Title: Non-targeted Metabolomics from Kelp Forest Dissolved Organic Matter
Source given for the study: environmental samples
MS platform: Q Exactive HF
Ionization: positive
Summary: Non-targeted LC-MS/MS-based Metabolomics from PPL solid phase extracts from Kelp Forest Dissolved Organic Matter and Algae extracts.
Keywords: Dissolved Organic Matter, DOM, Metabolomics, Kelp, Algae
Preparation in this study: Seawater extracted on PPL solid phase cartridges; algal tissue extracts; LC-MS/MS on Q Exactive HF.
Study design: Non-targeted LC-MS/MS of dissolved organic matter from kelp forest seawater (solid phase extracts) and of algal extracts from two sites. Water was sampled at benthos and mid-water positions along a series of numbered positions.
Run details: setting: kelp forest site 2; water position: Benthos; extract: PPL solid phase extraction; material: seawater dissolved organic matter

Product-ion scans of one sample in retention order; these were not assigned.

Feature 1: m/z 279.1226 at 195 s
72.0815 62
119.0856 55
120.0809 56
131.0857 64
145.1014 74
147.0803 61
159.0806 89
159.1169 63
161.0956 61
173.0960 100
177.0910 53
187.0749 79
187.1120 85
189.0917 52
191.1056 68
205.0829 55
215.1060 75
219.0986 64
233.0783 64
233.1145 77
234.1132 61
261.1185 78

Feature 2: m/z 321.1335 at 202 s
145.1012 78
157.1011 60
159.0798 57
159.1168 56
161.0957 61
171.1163 54
173.0957 72
187.0744 69
187.1113 85
189.0902 60
201.0895 69
215.0695 55
215.1052 100
229.0845 67
229.1208 76
257.1183 69
261.1183 55
275.0952 59
275.1309 64
289.1180 62
289.1551 64
303.1289 91

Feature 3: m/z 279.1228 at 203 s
105.0703 51
119.0857 49
131.0856 60
145.0649 43
145.1012 73
147.0807 57
159.0806 69
159.1169 48
161.0965 58
163.0749 47
173.0600 45
173.0960 100
177.0905 53
187.0750 44
187.1114 77
191.1066 72
201.0899 44
215.1062 74
219.1026 57
233.1189 71
261.0843 46
261.1179 52

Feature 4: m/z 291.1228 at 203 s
143.0859 52
145.1013 49
147.0802 43
157.1013 66
159.0803 49
159.1164 43
171.0804 60
171.1159 47
173.0956 45
175.0750 47
175.1116 46
185.0956 90
189.0904 65
199.0757 41
199.1112 66
203.0701 60
203.1049 78
217.0856 45
227.1057 60
231.1025 42
245.1201 100
273.1173 63

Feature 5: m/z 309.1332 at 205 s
119.0858 55
131.0860 61
143.0857 57
145.1013 72
147.0807 72
159.0807 56
161.0962 81
173.0956 69
175.0750 87
175.1116 60
189.0905 85
192.1017 97
203.0697 73
203.1056 100
217.0843 66
217.1216 61
231.0989 67
245.1160 85
263.0914 55
263.1300 57
277.1168 57
291.1288 85

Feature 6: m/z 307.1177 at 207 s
105.0700 48
119.0861 45
131.0860 44
143.0859 45
145.1013 68
147.0804 43
157.1013 49
159.0807 71
159.1164 45
173.0959 85
177.0906 48
187.0744 51
187.1113 78
189.0909 46
201.0908 96
201.1258 45
215.1065 100
243.1004 77
247.0983 54
261.1130 85
275.1386 82
289.1100 69

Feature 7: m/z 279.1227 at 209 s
105.0703 50
119.0858 61
131.0855 50
145.1013 81
147.0806 56
159.0808 77
159.1171 49
161.0960 52
173.0963 99
175.0751 51
177.0909 56
187.0756 48
187.1117 78
191.0694 51
191.1067 71
201.0907 48
205.0846 54
205.1211 56
215.1067 84
219.0998 60
233.1183 100
261.1160 66

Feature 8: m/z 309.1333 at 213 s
119.0860 58
131.0859 48
145.1008 53
147.0806 66
157.1013 77
159.0804 61
161.0962 78
171.0799 46
173.0961 74
175.0753 80
175.1117 53
185.0964 52
189.0910 91
203.0705 68
203.1058 100
217.0834 60
217.1213 63
245.1174 80
263.0929 46
263.1305 52
273.1132 46
291.1271 79

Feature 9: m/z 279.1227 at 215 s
105.0701 48
119.0857 48
121.0651 43
131.0855 49
145.0650 44
145.1013 85
147.0806 49
159.0804 84
159.1168 53
161.0960 48
173.0961 89
177.0907 52
187.0749 48
187.1118 74
191.0692 48
191.1061 63
201.0907 57
205.0868 43
215.1059 62
219.0988 64
233.1180 100
261.1158 54

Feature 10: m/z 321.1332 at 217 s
145.1009 40
157.1015 50
159.0802 46
159.1169 42
173.0963 58
182.0271 100
185.0959 39
187.0755 49
187.1116 56
189.0918 41
197.0961 35
201.0907 59
203.1063 37
215.1062 72
229.1219 59
233.1166 36
243.1015 38
257.1167 68
261.1220 39
275.1292 53
289.1180 41
303.1266 61

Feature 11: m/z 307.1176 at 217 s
105.0704 44
119.0859 41
124.0761 37
145.1012 68
157.1012 49
159.0809 74
159.1171 42
171.1168 37
173.0963 95
175.0751 48
187.0755 54
187.1117 71
201.0905 100
215.1065 94
217.1210 40
219.0993 43
229.0832 45
243.1022 62
247.1012 59
261.1138 77
275.1043 57
289.1137 74

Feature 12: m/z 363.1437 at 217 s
74.0971 31
157.1012 31
173.0959 25
175.0757 21
185.0961 22
199.1117 24
201.0896 25
211.1125 27
213.0907 26
215.1062 30
225.0908 23
229.0853 30
229.1216 23
243.1018 26
253.1219 25
257.1179 33
271.0976 25
271.1337 28
299.1289 27
317.1404 36
345.1404 33
363.1491 100

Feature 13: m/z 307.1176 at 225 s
119.0857 59
131.0856 47
133.1012 46
143.0852 58
145.1012 68
147.0805 52
157.1008 59
159.0807 70
159.1173 51
161.0957 60
173.0963 100
187.0748 69
187.1126 79
191.1065 62
201.0905 97
215.1063 98
219.0986 49
233.1190 47
243.1036 70
247.1013 60
261.1158 85
289.1122 82

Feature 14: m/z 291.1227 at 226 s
124.0759 48
143.0856 50
145.1011 45
157.1013 74
159.0806 61
159.1166 54
161.0961 45
171.1167 67
173.0965 52
175.0751 57
175.1115 50
185.0955 72
189.0911 54
199.1116 72
203.0683 46
203.1065 77
217.0852 52
217.1213 51
227.1075 57
231.0992 70
245.1197 100
273.1164 62

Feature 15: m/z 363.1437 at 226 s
74.0970 61
83.0498 53
143.0860 56
157.1013 61
159.0808 56
173.0955 69
183.1167 57
185.0965 58
199.1114 54
211.1120 56
215.1063 90
227.1064 54
229.0867 53
239.1072 66
243.1019 57
257.1187 75
271.0980 56
271.1333 67
299.1289 100
303.1260 62
317.1386 78
345.1417 75

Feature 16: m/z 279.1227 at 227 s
105.0703 42
107.0859 38
119.0858 49
131.0857 54
145.1012 67
147.0807 42
159.0804 70
159.1170 51
161.0962 44
163.0749 38
173.0959 94
177.0905 49
187.1117 64
191.1064 57
201.0908 52
205.0828 38
205.1190 37
215.1068 65
219.0998 66
233.1174 85
261.1143 59
279.1269 100

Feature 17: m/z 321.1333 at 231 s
119.0856 28
143.0860 32
145.1015 38
157.1010 38
159.0807 33
159.1176 33
161.0966 25
169.1010 26
173.0962 48
187.0748 32
187.1113 47
189.0903 32
201.0900 46
215.1064 63
229.0844 30
229.1216 48
243.1024 33
257.1183 41
261.1161 30
275.1290 49
303.1263 36
321.1376 100

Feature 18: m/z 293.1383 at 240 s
120.0808 91
121.0650 46
124.0760 60
131.0855 53
145.1012 64
159.0804 67
159.1170 65
161.0963 54
173.0964 90
187.0749 71
187.1121 100
190.0859 81
201.0903 56
201.1268 51
205.0852 46
205.1211 63
229.0854 47
229.1219 64
233.0773 51
233.1159 58
247.1425 89
275.1309 52

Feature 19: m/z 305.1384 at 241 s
143.0855 61
145.1011 60
157.1010 83
159.0805 58
161.0962 66
171.1168 84
173.0964 82
185.0959 89
187.1118 57
189.0906 65
199.0753 65
199.1118 84
213.0901 68
213.1274 76
217.0853 61
217.1213 66
231.1003 59
241.1225 77
245.1194 73
259.0985 73
259.1337 100
287.1317 70

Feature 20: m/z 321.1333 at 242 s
133.1015 39
145.1013 43
157.1011 47
159.0807 43
159.1176 36
169.1012 34
173.0963 60
175.0754 35
187.0756 39
187.1118 61
201.0908 56
203.1077 35
215.1061 73
229.0855 35
229.1218 55
233.1164 35
243.1027 39
257.1178 58
261.1161 43
275.1289 53
303.1255 48
321.1374 100

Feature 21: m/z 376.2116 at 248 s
57.0704 2
74.0970 24
81.0702 2
93.0704 4
95.0858 2
107.0858 10
109.0648 3
109.1011 2
111.0804 2
125.0966 5
127.0754 3
135.0801 2
153.0909 9
177.0909 2
188.1067 2
206.1176 38
330.1365 2
332.2217 7
334.2358 2
358.2036 9
376.2102 100

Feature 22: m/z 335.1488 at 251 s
143.0857 34
145.1012 39
157.1010 46
159.0803 34
161.0963 34
173.0962 59
183.1162 39
185.0961 42
187.0755 37
187.1122 42
201.0902 55
201.1268 35
215.1061 50
225.1276 33
229.0840 34
229.1216 52
243.1029 45
243.1372 41
271.1334 48
289.1449 49
317.1397 41
335.1526 100

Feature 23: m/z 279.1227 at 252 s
105.0702 48
119.0858 57
131.0858 58
133.1016 45
135.0803 41
145.1012 82
159.0806 85
159.1168 74
163.0753 44
173.0962 99
177.0909 54
187.0748 50
187.1118 72
191.1060 82
201.0903 50
205.0867 47
205.1205 53
215.1063 78
219.1003 86
233.1166 100
261.1145 67
264.0256 51

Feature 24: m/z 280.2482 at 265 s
57.0706 7
74.0970 100
220.0979 7
234.1136 6
248.0912 5
262.1092 7

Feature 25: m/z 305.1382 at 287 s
122.0601 80
145.1011 51
157.1013 52
159.0808 36
161.0960 44
171.1167 53
173.0967 51
185.0964 48
189.0908 36
199.0762 36
199.1117 73
203.1064 41
213.0918 44
213.1273 43
217.1215 49
227.1057 39
231.0994 44
241.1221 46
245.1210 55
259.1326 79
287.1294 50
305.1421 100

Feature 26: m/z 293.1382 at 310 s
105.0701 38
119.0858 49
131.0858 40
145.1012 66
159.0807 55
159.1171 71
163.0755 44
173.0962 86
177.0902 42
187.0749 55
187.1120 83
191.1060 39
201.0905 51
201.1267 42
205.1217 47
215.1060 62
219.0997 38
229.1224 60
233.0787 41
233.1164 86
247.1325 82
275.1342 100

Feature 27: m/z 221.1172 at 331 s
93.0703 7
105.0704 24
107.0858 13
119.0857 25
131.0857 7
133.0648 16
133.1013 29
147.0805 24
147.1168 27
157.1014 12
161.0597 21
161.0962 37
161.1319 10
175.0755 15
175.1118 37
175.1480 9
179.1064 9
193.0855 8
193.1204 9
203.0712 9
203.1066 19
221.1163 100

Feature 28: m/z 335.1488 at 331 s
107.0859 35
145.1010 37
157.1012 45
159.0802 42
159.1167 48
171.1169 44
173.0963 57
183.1166 34
187.1113 53
201.0916 53
201.1271 43
211.1130 36
215.1066 50
229.0854 35
229.1222 65
243.1380 57
257.1169 46
271.1325 51
275.1283 49
289.1435 73
317.1384 44
335.1478 100

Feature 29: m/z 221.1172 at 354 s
105.0702 51
107.0860 25
109.0652 18
119.0859 57
131.0859 19
133.0650 31
133.1012 74
137.0599 21
147.0805 51
147.1170 49
151.1116 20
157.1010 20
161.0597 59
161.0962 97
161.1328 28
175.0759 25
175.1119 78
179.1060 31
189.0904 20
193.1213 21
203.1064 55
221.1160 100

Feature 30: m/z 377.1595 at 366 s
74.0970 36
105.0702 30
109.0650 32
128.0707 28
147.0806 28
173.0968 29
183.1170 26
211.1117 33
215.1072 28
225.1275 26
229.1219 27
243.1360 29
253.1223 32
257.1181 26
267.1385 27
271.1325 39
285.1127 27
285.1488 29
313.1430 26
317.1366 33
331.1547 26
377.1570 100

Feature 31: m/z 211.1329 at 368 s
71.0497 14
95.0860 11
105.0703 8
107.0858 11
109.0650 13
111.0443 20
123.0806 100
125.0961 19
133.1014 8
137.0599 8
137.0964 12
151.0754 16
151.1119 23
153.0910 74
155.0844 9
165.1279 13
169.0999 12
179.0704 7
179.1069 9
183.1169 7
193.1210 12
211.1312 88

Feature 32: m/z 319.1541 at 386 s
131.0858 34
143.0851 35
145.1011 35
147.0802 29
157.1011 40
171.1167 46
173.0961 33
185.0962 34
185.1328 39
199.1117 53
213.0925 31
213.1280 55
217.1218 30
227.1065 32
241.1220 41
245.1173 34
255.1376 32
259.0963 36
259.1325 56
273.1481 46
301.1434 39
319.1526 100

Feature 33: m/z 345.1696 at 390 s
105.0699 25
119.0855 26
133.1009 26
157.1014 27
169.1009 32
171.1162 28
183.1167 25
197.1320 26
211.1123 35
225.0904 24
225.1269 37
239.1426 30
253.1219 25
257.1533 26
267.1369 28
271.1689 26
281.1530 36
285.1121 30
285.1431 30
299.1635 41
327.1599 39
345.1683 100

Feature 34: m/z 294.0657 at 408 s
84.0449 53
156.0574 10
220.0290 100

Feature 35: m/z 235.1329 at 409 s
81.0706 23
105.0701 40
107.0857 28
119.0858 49
131.0855 22
133.0651 26
133.1013 51
143.0860 22
147.0804 46
147.1168 49
151.0754 23
157.1013 30
161.0600 25
161.0961 60
161.1325 27
175.0755 80
175.1119 95
179.0702 36
189.0915 23
189.1275 58
217.1224 46
235.1318 100

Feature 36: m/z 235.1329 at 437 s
57.0705 28
105.0703 53
107.0861 30
119.0859 65
133.0650 42
133.1012 73
147.0805 55
147.1169 75
157.1017 36
161.0593 37
161.0965 64
161.1325 38
175.0753 72
175.1119 100
175.1487 32
179.1063 32
189.1273 52
203.0703 47
203.1062 30
217.0857 37
217.1221 36
235.1318 93

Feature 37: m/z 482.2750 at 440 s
57.0707 10
74.0970 100
218.0290 10

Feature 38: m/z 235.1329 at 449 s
81.0705 27
91.0548 24
93.0705 23
105.0703 47
107.0862 28
119.0857 64
121.1017 23
133.0644 34
133.1012 57
147.0808 61
147.1166 55
157.1015 32
161.0598 24
161.0963 51
161.1324 34
175.0755 76
175.1118 100
179.1059 32
189.1270 42
203.1062 30
217.1221 27
235.1310 65

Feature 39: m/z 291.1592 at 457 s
105.0700 25
107.0855 28
119.0860 30
157.1011 46
159.1172 30
161.0962 25
171.1163 40
173.0958 24
175.1117 25
185.0970 32
185.1327 29
189.0906 29
199.1115 27
203.1069 37
213.0905 25
213.1269 27
217.1212 29
231.1007 48
231.1382 54
245.1535 34
273.1479 29
291.1577 100

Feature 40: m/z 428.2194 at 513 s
57.0706 6
74.0970 39
273.0519 13
288.0738 7
289.0836 7
315.0851 2
316.0937 25
329.1030 2
372.1563 37
385.1649 2
413.1810 4
428.2187 100

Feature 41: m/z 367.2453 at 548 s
69.0703 6
74.0971 13
81.0705 6
85.8958 5
95.0858 6
105.0701 7
107.0854 7
109.0652 8
119.0856 11
121.1016 8
133.1009 7
135.0809 6
145.1008 8
147.0804 6
157.1007 5
159.1165 6
161.0963 6
177.0904 6
201.1278 5
220.9017 7
229.1221 6
367.2452 100

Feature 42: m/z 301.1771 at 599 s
69.0707 6
81.0706 7
93.0704 10
95.0859 9
107.0859 9
109.1015 11
119.0859 7
121.1015 7
133.1017 9
143.0856 7
145.1016 7
157.1016 9
159.1173 7
171.1171 12
185.1330 11
199.1122 10
199.1487 9
227.1442 8
241.1235 8
241.1581 14
283.1707 6
301.1789 100

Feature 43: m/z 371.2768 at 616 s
55.0546 6
57.0706 7
74.0971 6
81.0703 11
83.0496 5
83.0859 5
95.0856 13
107.0857 12
109.1013 8
119.0855 10
121.0650 6
121.1019 8
123.1165 6
131.0854 7
133.1007 13
135.0804 5
145.1011 11
155.1984 5
159.1163 8
195.1169 7
222.8959 7
371.2747 100

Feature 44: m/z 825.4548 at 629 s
83.0108 4
111.0419 12
112.0499 2
127.0367 11
141.0520 2
155.0678 9
156.0761 3
171.0629 10
183.0989 2
185.0789 3
199.0941 13
215.0890 6
243.1202 5
259.1164 3
271.1513 4
287.1463 9
303.1415 4
331.1714 2
347.1671 3
375.1995 7
391.1932 5
825.4545 100

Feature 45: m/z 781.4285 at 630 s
83.0109 7
111.0420 13
112.0499 3
127.0367 12
139.0729 2
141.0522 3
142.0601 3
155.0679 14
171.0628 14
183.0992 2
199.0940 7
200.1020 2
215.0890 4
227.1257 2
243.1202 10
259.1151 3
271.1521 2
287.1473 3
303.1414 3
331.1722 6
347.1673 5
781.4284 100

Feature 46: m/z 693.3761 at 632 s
68.0239 1
77.0396 4
83.0109 13
98.0343 1
111.0419 11
112.0498 5
113.0576 1
127.0367 18
139.0729 2
141.0517 3
142.0599 4
155.0679 19
171.0628 18
199.0941 2
200.1024 1
215.0889 3
232.0922 1
243.1204 8
259.1156 4
287.1464 1
413.1869 2
693.3759 100

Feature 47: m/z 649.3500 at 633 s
68.0238 2
74.0968 3
83.0109 7
98.0342 2
111.0420 20
112.0495 1
127.0368 18
155.0682 2
156.0755 4
171.0628 7
188.0647 4
199.0942 7
215.0896 5
219.1081 3
243.1201 1
413.1877 2
428.2119 2
453.2227 1
529.2598 1
544.2817 1
545.2860 2
649.3495 100

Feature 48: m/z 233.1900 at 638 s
59.0499 9
81.0704 8
95.0860 33
105.0702 9
107.0857 10
109.1015 19
113.0964 38
119.0858 46
121.1014 14
133.1012 12
135.1172 7
151.0760 8
151.1118 8
159.1167 16
173.1328 16
175.1490 14
177.1275 25
189.1642 11
191.1430 100
205.1597 9
215.1799 17
233.1934 56

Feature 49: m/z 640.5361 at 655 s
57.0706 12
74.0971 100
217.2533 11

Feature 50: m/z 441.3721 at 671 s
57.0706 13
74.0970 100
303.3253 16

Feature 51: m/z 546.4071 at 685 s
57.0706 13
74.0970 100
217.2218 37
303.3334 11
314.1818 5
350.7648 7
361.1935 6
495.4051 6

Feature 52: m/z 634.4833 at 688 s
57.0707 14
74.0970 100
218.1223 14
243.1006 5
303.3358 5
449.2657 6

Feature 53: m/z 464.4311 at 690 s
57.0706 15
74.0970 100
95.0862 4
303.3090 5
303.3415 5

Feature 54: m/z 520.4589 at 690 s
57.0706 12
59.0498 17
61.9247 6
74.0970 100
156.8185 5

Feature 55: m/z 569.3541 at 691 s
57.0705 10
74.0970 100

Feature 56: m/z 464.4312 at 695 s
57.0706 12
59.0003 4
74.0971 100
99.0528 4
139.8898 5
232.2779 5
303.3383 5
404.4438 5

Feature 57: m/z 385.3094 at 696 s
57.0706 9
74.0971 100
158.9984 5
275.8655 6
303.3253 18

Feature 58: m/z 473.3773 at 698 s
74.0970 100
92.9096 8
303.3300 16
367.0935 10
412.1263 12
457.1109 19
458.1173 20

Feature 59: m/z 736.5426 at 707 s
57.0706 12
74.0970 100
383.1417 4
439.2022 7
495.2657 11
551.3278 6

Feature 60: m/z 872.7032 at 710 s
74.0970 100
217.8637 9
460.2222 4
533.2575 14
534.2575 21
593.2722 19
594.2808 21

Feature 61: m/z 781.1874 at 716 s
74.0970 13
275.2229 5
303.3371 14
323.9437 6
634.2849 6
781.1872 100

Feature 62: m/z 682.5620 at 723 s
55.0185 6
55.0550 4
57.0704 7
58.0657 11
69.0238 4
69.0707 4
71.0862 6
74.0969 13
87.0446 6
92.0716 4
97.0650 4
100.1122 14
144.1018 7
338.9572 5
474.3769 11
682.5632 100

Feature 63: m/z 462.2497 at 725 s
72.0055 4
74.0969 37
90.9768 5
149.0355 5
202.9626 39
220.9726 100
305.0663 11
